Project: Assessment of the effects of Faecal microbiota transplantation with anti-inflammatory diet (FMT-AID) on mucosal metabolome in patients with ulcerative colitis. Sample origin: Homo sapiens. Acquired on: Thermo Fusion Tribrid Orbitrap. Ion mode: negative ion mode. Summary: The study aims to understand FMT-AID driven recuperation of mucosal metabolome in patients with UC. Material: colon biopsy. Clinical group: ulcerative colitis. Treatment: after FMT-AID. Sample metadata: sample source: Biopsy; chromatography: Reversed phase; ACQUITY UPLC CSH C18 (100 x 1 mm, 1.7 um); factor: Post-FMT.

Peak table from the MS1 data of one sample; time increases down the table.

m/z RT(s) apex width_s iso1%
168.9439 74 2.4e4 25 -
361.8765 74 2.3e4 34 -
91.0285 74 2.0e4 34 -
323.9027 74 1.6e4 27 -
383.8876 74 1.4e4 34 -
197.7767 74 1.3e4 14 -
122.8941 74 1.3e4 55 -
177.0192 74 1.2e4 23 -
251.8632 74 1.1e4 23 -
286.9706 74 1.1e4 11 -
342.0712 74 9.0e3 7 -
282.0395 76 5.6e4 20 -
443.1075 76 3.6e4 21 -
208.9536 76 3.4e4 27 -
355.0552 76 2.6e4 18 -
298.9631 76 2.1e4 41 -
243.7554 76 1.7e4 30 -
366.0576 76 1.6e4 14 -
184.9387 76 1.3e4 7 -
279.0479 76 8.8e3 7 -
241.7580 77 2.6e4 28 -
173.5395 77 2.5e4 20 -
164.8395 77 2.2e4 23 -
443.0707 77 1.5e4 14 -
258.9938 77 1.3e4 41 -
249.8661 77 1.3e4 21 -
325.8999 77 9.9e3 23 -
235.8502 77 7.9e3 11 -
157.8628 79 4.3e4 37 -
333.0943 79 4.0e4 23 -
256.9966 79 3.3e4 50 -
127.8701 79 3.1e4 59 -
217.8834 79 2.7e4 30 -
435.0896 79 2.0e4 20 -
156.8658 79 1.7e4 32 -
316.7073 79 1.6e4 23 -
199.7995 79 1.6e4 32 -
179.8421 79 1.6e4 27 -
239.7605 79 1.5e4 30 -
211.8940 79 1.5e4 16 -
176.8367 79 1.4e4 25 -
297.0053 79 1.1e4 28 -
367.9274 79 1.1e4 14 -
134.8970 81 1.4e4 9 -
335.8924 81 9.3e3 11 -
318.7045 81 8.8e3 14 -
156.9253 83 9.4e4 46 -
453.1003 83 2.4e4 18 -
336.8877 83 1.7e4 16 -
377.0842 83 1.5e4 16 -
222.8423 83 9.2e3 18 -
359.8795 84 2.6e4 35 -
274.8874 84 2.2e4 28 -
110.9757 84 2.1e4 64 -
281.0434 84 1.9e4 20 -
439.0164 84 1.5e4 14 -
398.9981 84 1.4e4 16 -
187.8734 84 1.4e4 32 -
214.8841 84 1.4e4 27 -
161.9136 84 1.3e4 25 -
280.0364 84 1.1e4 16 -
416.9737 84 9.2e3 9 -
199.0431 84 8.7e3 23 -
306.0582 86 5.1e4 25 -
216.8989 86 3.9e4 34 -
216.9191 86 2.9e4 32 -
360.9984 86 2.9e4 21 -
136.9176 86 1.6e4 37 -
412.8825 86 1.6e4 9 -
314.8965 86 1.3e4 12 -
330.8706 86 1.2e4 9 -
233.8604 86 1.2e4 12 -
152.9863 86 1.2e4 18 -
91.0060 86 1.0e4 18 -
314.7103 86 8.8e3 14 -
231.8634 88 3.4e4 18 -
212.8870 88 2.2e4 32 -
89.0150 88 1.9e4 20 -
218.8960 88 1.4e4 28 -
198.8882 88 8.5e3 16 -
283.8350 88 8.5e3 7 -
184.9857 88 8.3e3 7 -
436.9402 88 8.1e3 7 -
164.9570 90 6.8e4 21 -
208.9833 90 3.1e4 12 -
181.9472 90 2.0e4 16 -
357.9396 90 9.5e3 11 -
146.9830 92 8.0e4 28 -
157.0118 92 4.7e4 11 -
306.0768 92 4.3e4 21 -
148.9800 92 3.4e4 28 -
218.9825 92 3.2e4 11 -
223.9182 92 3.0e4 28 -
233.9470 92 2.6e4 11 -
226.9277 92 1.7e4 23 -
347.9108 92 1.6e4 20 -
114.0195 92 1.4e4 398 -
211.8940 92 1.1e4 7 -
208.9738 92 9.6e3 7 -
196.9843 92 8.3e3 7 -
89.0265 92 8.1e3 9 -
327.0101 93 3.6e4 16 -
241.8923 93 2.3e4 21 -
286.9707 93 1.5e4 16 -
613.1407 93 1.2e4 28 -
226.8241 93 8.4e3 25 -
130.9441 93 7.8e3 20 -
156.9634 93 7.6e3 23 -
222.8299 95 2.8e4 43 -
224.8270 95 2.7e4 37 -
159.0299 95 1.0e4 11 -
160.0662 95 8.3e3 124 -
346.0561 95 7.4e3 11 -
116.9426 95 5.9e3 14 -
180.0667 97 4.1e4 11 -
238.0254 97 2.8e4 9 -
179.8420 97 1.7e4 9 -
200.9039 97 1.7e4 18 -
126.9049 97 1.4e4 41 -
201.0056 97 1.1e4 14 -
166.0179 97 8.4e3 44 -
129.9757 97 8.4e3 11 -
82.9788 97 7.9e3 18 -
248.0543 99 2.9e4 11 -
266.9890 99 1.9e4 55 -
210.9327 99 1.3e4 12 -
296.9995 99 1.2e4 66 -
226.9495 99 1.1e4 14 -
303.0020 99 8.7e3 7 -
271.8269 99 8.2e3 12 -
217.0134 99 7.9e3 14 -
213.0170 99 7.4e3 14 -
148.9621 100 2.2e4 16 -
217.0831 100 1.8e4 12 -
166.9751 100 1.4e4 46 -
133.0505 100 1.2e4 60 -
404.6553 100 1.2e4 11 -
80.9827 100 1.2e4 20 -
178.9728 100 7.7e3 9 -
138.9332 102 7.2e4 18 -
227.8945 102 3.3e4 36 -
256.9602 102 3.0e4 20 -
197.8390 102 2.8e4 30 -
202.8025 102 1.4e4 44 -
199.8365 102 1.3e4 39 -
358.0081 102 1.0e4 16 -
406.6522 102 9.4e3 14 -
200.9240 102 9.2e3 11 -
156.9907 102 8.1e3 11 -
182.9001 102 6.0e3 16 -
441.6815 104 8.5e4 20 -
439.6845 104 7.3e4 20 -
443.6785 104 5.2e4 20 -
195.8165 104 3.6e4 46 -
437.6876 104 2.9e4 21 -
162.8422 104 2.3e4 18 -
445.6755 104 2.1e4 21 -
467.7159 104 1.5e4 21 -
222.8860 104 1.5e4 25 -
188.9076 104 1.3e4 37 -
121.9439 104 1.2e4 34 -
213.8734 104 1.1e4 23 -
224.9799 104 1.1e4 7 -
471.7099 104 9.6e3 11 -
258.9572 104 9.5e3 9 -
221.8251 104 9.1e3 12 -
201.8706 104 8.0e3 20 -
344.0756 104 6.8e3 12 -
174.8872 106 2.9e4 30 -
177.8448 106 2.8e4 50 -
90.9943 106 2.4e4 20 -
152.8837 106 2.2e4 16 -
96.9220 106 2.0e4 23 -
150.8866 106 1.8e4 18 -
469.7129 106 1.4e4 20 -
297.7335 106 1.4e4 39 -
316.7074 106 1.3e4 11 -
158.8928 106 1.3e4 23 -
224.8831 106 1.2e4 20 -
172.8712 106 1.0e4 21 -
318.7046 106 9.7e3 9 -
172.8679 106 9.7e3 27 -
199.7747 106 9.7e3 9 -
231.8538 106 9.6e3 23 -
158.8466 106 9.3e3 28 -
166.8349 106 9.0e3 11 -
260.7675 106 8.2e3 14 -
158.0143 106 8.0e3 14 -
190.8751 106 7.9e3 11 -
161.8423 106 7.3e3 11 -
154.9187 108 3.9e4 25 -
144.8696 108 1.6e4 14 -
146.8667 108 1.6e4 11 -
197.8152 108 1.5e4 41 -
92.0253 108 1.5e4 18 -
181.9175 108 1.3e4 34 -
176.8842 108 1.2e4 27 -
135.0486 108 1.1e4 11 -
198.0254 108 9.9e3 16 -
135.0451 108 8.0e3 18 -
212.8572 108 7.5e3 7 -
166.8366 108 7.1e3 9 -
196.9440 108 6.3e3 12 -
197.8199 108 6.0e3 7 -
279.9081 109 8.6e4 18 -
156.8955 109 7.1e4 20 -
286.9255 109 5.3e4 12 -
288.9225 109 4.3e4 12 -
281.9052 109 3.0e4 16 -
250.9488 109 2.8e4 12 -
192.9900 109 2.8e4 12 -
136.0282 109 2.6e4 20 -
164.8395 109 2.4e4 16 -
195.8068 109 2.3e4 12 -
181.0367 109 2.2e4 14 -
252.9459 109 1.9e4 12 -
199.8995 109 1.7e4 32 -
241.7935 109 1.4e4 25 -
290.9196 109 1.4e4 11 -
317.8818 109 1.3e4 14 -
156.9158 109 1.2e4 28 -
260.9775 109 1.1e4 20 -
135.0351 109 1.0e4 7 -
128.8813 109 9.8e3 14 -
197.9024 111 5.3e4 37 -
166.9243 111 4.9e4 34 -
135.9019 111 2.6e4 44 -
264.0740 111 2.6e4 14 -
179.8421 111 2.2e4 14 -
199.8735 111 1.5e4 27 -
199.8002 111 1.5e4 41 -
216.8894 111 1.2e4 34 -
270.9604 111 1.2e4 14 -
199.7728 111 1.2e4 37 -
250.9757 111 1.1e4 16 -
197.8167 111 9.4e3 21 -
254.9810 111 8.8e3 12 -
135.0134 111 8.4e3 7 -
111.0086 113 4.6e4 32 -
161.8498 113 3.7e4 36 -
248.9785 113 3.6e4 20 -
197.8029 113 3.3e4 43 -
203.8444 113 3.0e4 50 -
90.9935 113 2.9e4 21 -
197.7761 113 2.3e4 12 -
315.8848 113 1.9e4 16 -
195.7797 113 1.9e4 12 -
211.8309 113 1.7e4 28 -
210.0173 113 1.4e4 12 -
237.9358 113 1.2e4 9 -
180.8596 113 8.0e3 11 -
235.9182 113 7.5e3 12 -
164.0120 115 7.9e4 14 -
119.9469 115 3.8e4 36 -
247.9646 115 3.5e4 14 -
252.9003 115 3.3e4 14 -
166.0090 115 2.6e4 14 -
128.0512 115 2.5e4 16 -
247.9943 115 2.4e4 14 -
128.0186 115 2.0e4 14 -
262.9291 115 1.9e4 14 -
279.7673 115 1.6e4 30 -
243.9527 115 1.4e4 7 -
249.9616 115 1.2e4 11 -
231.9995 115 1.2e4 32 -
298.9058 115 9.8e3 7 -
315.9521 115 9.7e3 7 -
342.0443 115 9.3e3 7 -
292.8711 116 5.9e4 11 -
226.0123 116 5.2e4 16 -
125.8731 116 5.0e4 55 -
163.8469 116 3.5e4 32 -
272.9580 116 2.9e4 14 -
247.9848 116 2.8e4 12 -
279.0600 116 2.8e4 12 -
288.1203 116 2.6e4 23 -
179.8420 116 2.4e4 7 -
257.0781 116 2.3e4 12 -
227.9606 116 1.9e4 18 -
277.7702 116 1.9e4 28 -
189.8710 116 1.7e4 36 -
129.0323 116 1.5e4 11 -
165.8440 116 1.3e4 30 -
253.9816 116 1.2e4 9 -
181.8374 116 1.2e4 39 -
348.8883 116 1.0e4 12 -
137.8989 116 1.0e4 23 -
579.0273 116 6.2e3 9 -
217.8656 118 9.0e4 30 -
160.0615 118 8.8e4 16 -
220.8554 118 8.0e4 9 -
185.8751 118 6.7e4 11 -
257.9934 118 4.2e4 18 -
104.9537 118 4.1e4 37 -
187.8720 118 3.1e4 11 -
253.8270 118 2.8e4 14 -
128.0324 118 2.5e4 11 -
258.8191 118 2.4e4 11 -
233.8778 118 2.1e4 11 -
254.8974 118 1.9e4 12 -
219.8627 118 1.7e4 25 -
184.8787 118 1.5e4 11 -
341.8503 118 1.4e4 9 -
339.8533 118 1.1e4 9 -
267.9533 118 1.1e4 16 -
286.8818 118 9.9e3 9 -
350.8853 118 9.9e3 7 -
227.8430 118 9.5e3 7 -
300.9026 118 8.9e3 12 -
231.8714 118 8.9e3 25 -
244.8581 120 9.5e4 7 -
228.8460 120 9.3e4 9 -
230.8432 120 5.7e4 9 -
241.8236 120 5.5e4 9 -
246.8552 120 5.4e4 9 -
265.8511 120 5.1e4 30 -
219.8455 120 5.0e4 30 -
221.8426 120 3.6e4 28 -
267.8482 120 3.2e4 28 -
243.8207 120 3.2e4 9 -
301.8263 120 2.8e4 11 -
216.8219 120 2.6e4 9 -
231.8808 120 2.6e4 12 -
275.8799 120 2.6e4 39 -
256.8221 120 2.5e4 12 -
299.8292 120 2.5e4 9 -
232.9148 120 2.3e4 32 -
315.8335 120 2.2e4 11 -
243.8618 120 2.1e4 7 -
261.8134 120 1.9e4 11 -
311.8834 120 1.8e4 7 -
203.0188 120 1.7e4 25 -
229.8821 120 1.7e4 9 -
213.0130 120 1.5e4 18 -
325.9809 120 1.3e4 16 -
277.8770 120 1.2e4 36 -
202.8483 120 1.2e4 9 -
128.0388 120 8.5e3 9 -
250.0757 120 7.3e3 14 -
278.8286 122 9.7e4 9 -
280.8256 122 6.3e4 9 -
176.8748 122 3.6e4 12 -
263.8525 122 3.1e4 9 -
229.8744 122 2.5e4 34 -
183.8483 122 2.5e4 9 -
200.8510 122 2.1e4 9 -
145.0142 122 1.9e4 75 -
251.8524 122 1.8e4 7 -
317.8305 122 1.5e4 14 -
210.8800 122 1.4e4 11 -
279.8579 122 1.3e4 9 -
173.0091 122 1.1e4 18 -
271.0063 122 1.1e4 20 -
163.8973 122 1.1e4 12 -
155.8740 122 1.0e4 11 -
187.0029 122 9.7e3 27 -
287.9415 122 9.3e3 25 -
308.0543 122 7.5e3 12 -
325.8623 122 7.2e3 16 -
422.9626 122 7.1e3 23 -
254.1164 122 6.6e3 16 -
91.0132 124 3.5e4 18 -
172.9623 124 2.1e4 16 -
238.8749 124 1.8e4 12 -
174.9779 124 1.8e4 12 -
244.0464 124 1.5e4 14 -
140.9938 124 1.3e4 11 -
238.0254 124 1.2e4 20 -
185.8454 124 1.1e4 9 -
275.0176 125 7.2e4 108 17
275.0101 125 4.7e4 43 -
375.0260 125 2.0e4 14 -
259.0073 125 1.8e4 25 -
274.9725 125 1.1e4 39 -
196.9846 125 1.1e4 20 -
245.9473 125 9.6e3 43 -
199.9415 125 6.6e3 16 -
242.0072 127 7.4e4 12 -
237.9946 127 6.4e4 12 -
267.0253 127 3.6e4 23 -
155.0098 127 1.2e4 53 -
326.9719 127 1.1e4 39 -
213.0017 127 1.1e4 28 -
199.9813 127 1.1e4 32 -
238.9129 127 1.0e4 27 -
184.9856 127 9.9e3 135 -
78.9187 127 7.7e3 14 -
266.0284 127 7.1e3 18 -
80.9167 127 6.8e3 9 -
164.9569 129 4.9e4 106 -
73.0293 129 4.8e4 16 -
264.1372 129 3.4e4 14 -
361.0891 129 1.8e4 28 -
161.0091 129 1.7e4 23 -
324.0970 129 1.3e4 73 -
126.9049 129 1.3e4 41 -
357.9243 129 1.1e4 36 -
201.0420 129 1.1e4 21 -
221.0780 129 1.0e4 12 -
328.9958 129 9.4e3 14 -
